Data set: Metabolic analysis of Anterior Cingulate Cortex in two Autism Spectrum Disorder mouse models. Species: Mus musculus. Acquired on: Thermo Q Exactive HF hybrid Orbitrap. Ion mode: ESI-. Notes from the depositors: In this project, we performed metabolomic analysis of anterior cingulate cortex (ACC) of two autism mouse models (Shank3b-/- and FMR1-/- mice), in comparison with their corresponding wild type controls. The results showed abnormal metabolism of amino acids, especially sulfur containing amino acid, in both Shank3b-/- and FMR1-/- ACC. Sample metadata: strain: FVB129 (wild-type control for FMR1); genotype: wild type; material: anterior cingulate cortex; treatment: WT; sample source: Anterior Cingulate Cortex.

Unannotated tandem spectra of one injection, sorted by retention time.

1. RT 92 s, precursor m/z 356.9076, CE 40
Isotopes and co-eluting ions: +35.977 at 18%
(222.088,40)
(215.151,43)
(156.021,49)
(135.958,83)
(59.014,100)

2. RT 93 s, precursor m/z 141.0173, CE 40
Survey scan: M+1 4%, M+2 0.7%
(59.014,100)

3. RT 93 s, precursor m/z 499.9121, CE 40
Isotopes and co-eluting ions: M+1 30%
(484.113,96)
(101.929,90)
(80.950,89)
(59.014,100)

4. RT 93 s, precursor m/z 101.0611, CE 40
(101.061,71)
(100.934,30)
(100.926,29)
(99.926,100)

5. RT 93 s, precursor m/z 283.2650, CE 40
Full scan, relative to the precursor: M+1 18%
(283.339,1)
(283.265,100)
(283.173,1)

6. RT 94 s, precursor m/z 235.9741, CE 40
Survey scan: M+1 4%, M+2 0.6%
(235.974,4)
(208.951,3)
(191.984,8)
(60.017,2)
(59.014,100)

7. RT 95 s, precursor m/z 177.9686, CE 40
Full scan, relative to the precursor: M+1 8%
(151.953,3)
(91.932,2)
(90.924,3)
(59.014,100)

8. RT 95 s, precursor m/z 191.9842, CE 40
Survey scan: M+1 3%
(107.927,5)
(59.014,100)

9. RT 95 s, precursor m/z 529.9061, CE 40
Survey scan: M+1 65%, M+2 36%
(373.935,68)
(235.973,96)
(95.110,74)
(59.014,100)

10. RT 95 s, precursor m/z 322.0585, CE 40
(262.037,100)
(215.483,49)
(215.348,47)
(63.594,38)
(59.014,49)
(56.694,38)

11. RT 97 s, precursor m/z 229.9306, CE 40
(229.931,70)
(203.183,57)
(188.218,51)
(167.930,100)

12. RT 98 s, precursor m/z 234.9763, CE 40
(234.976,3)
(207.953,4)
(191.985,3)
(148.940,3)
(59.014,100)

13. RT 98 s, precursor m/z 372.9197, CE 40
(291.106,15)
(266.908,15)
(236.974,17)
(117.136,14)
(66.885,15)
(59.014,100)

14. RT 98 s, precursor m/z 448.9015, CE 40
(421.785,99)
(332.468,94)
(185.812,89)
(65.459,83)
(60.164,100)
(57.814,90)
(55.031,85)

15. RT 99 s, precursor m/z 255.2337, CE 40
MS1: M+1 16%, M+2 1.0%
(255.234,100)
(131.083,1)

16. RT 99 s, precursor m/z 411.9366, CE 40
(277.866,9)
(235.974,45)
(234.977,16)
(187.855,9)
(135.134,10)
(99.926,9)
(98.918,9)
(59.014,100)

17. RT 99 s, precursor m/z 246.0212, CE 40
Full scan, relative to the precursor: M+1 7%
(203.974,85)
(158.939,84)
(156.028,37)
(148.044,100)
(59.014,41)
(54.042,38)

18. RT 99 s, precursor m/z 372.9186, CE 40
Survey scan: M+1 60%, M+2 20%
(250.796,20)
(240.109,17)
(193.963,23)
(131.025,17)
(125.163,18)
(119.142,18)
(59.014,100)

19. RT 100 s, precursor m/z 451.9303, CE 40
(391.741,100)
(202.592,100)
(149.141,99)
(75.439,89)
(70.367,82)
(65.793,75)
(63.304,88)
(62.603,82)
(60.284,89)

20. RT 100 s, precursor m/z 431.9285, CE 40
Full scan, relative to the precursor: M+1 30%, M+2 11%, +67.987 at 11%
(257.017,64)
(235.974,100)
(150.122,67)
(149.129,64)
(96.131,60)
(59.014,79)
(55.895,52)

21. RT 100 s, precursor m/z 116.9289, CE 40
(116.929,100)
(100.926,3)
(99.926,34)

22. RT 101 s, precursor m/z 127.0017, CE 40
(71.686,48)
(66.466,55)
(59.014,100)

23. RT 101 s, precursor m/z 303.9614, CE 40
(302.295,100)
(238.076,38)
(224.073,39)
(177.967,34)
(129.912,43)
(95.105,34)

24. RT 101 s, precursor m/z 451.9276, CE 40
(331.015,87)
(193.963,100)
(59.014,86)
(52.066,87)

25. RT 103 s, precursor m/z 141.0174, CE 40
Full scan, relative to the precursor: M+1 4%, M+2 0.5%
(121.120,4)
(69.068,4)
(59.014,100)
(58.898,4)

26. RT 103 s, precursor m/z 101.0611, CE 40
(101.061,100)
(100.934,25)
(100.926,36)
(99.926,86)

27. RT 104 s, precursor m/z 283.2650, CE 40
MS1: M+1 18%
(283.342,1)
(283.265,100)
(283.192,1)
(283.163,1)

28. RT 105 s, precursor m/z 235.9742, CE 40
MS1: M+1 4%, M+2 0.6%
(235.974,5)
(208.951,3)
(191.985,8)
(59.014,100)

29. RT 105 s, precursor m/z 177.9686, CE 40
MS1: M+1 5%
(151.953,3)
(91.932,2)
(90.924,5)
(59.014,100)

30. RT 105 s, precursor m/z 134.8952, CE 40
(134.895,100)
(121.884,3)
(111.098,3)
(99.926,6)
(92.026,5)
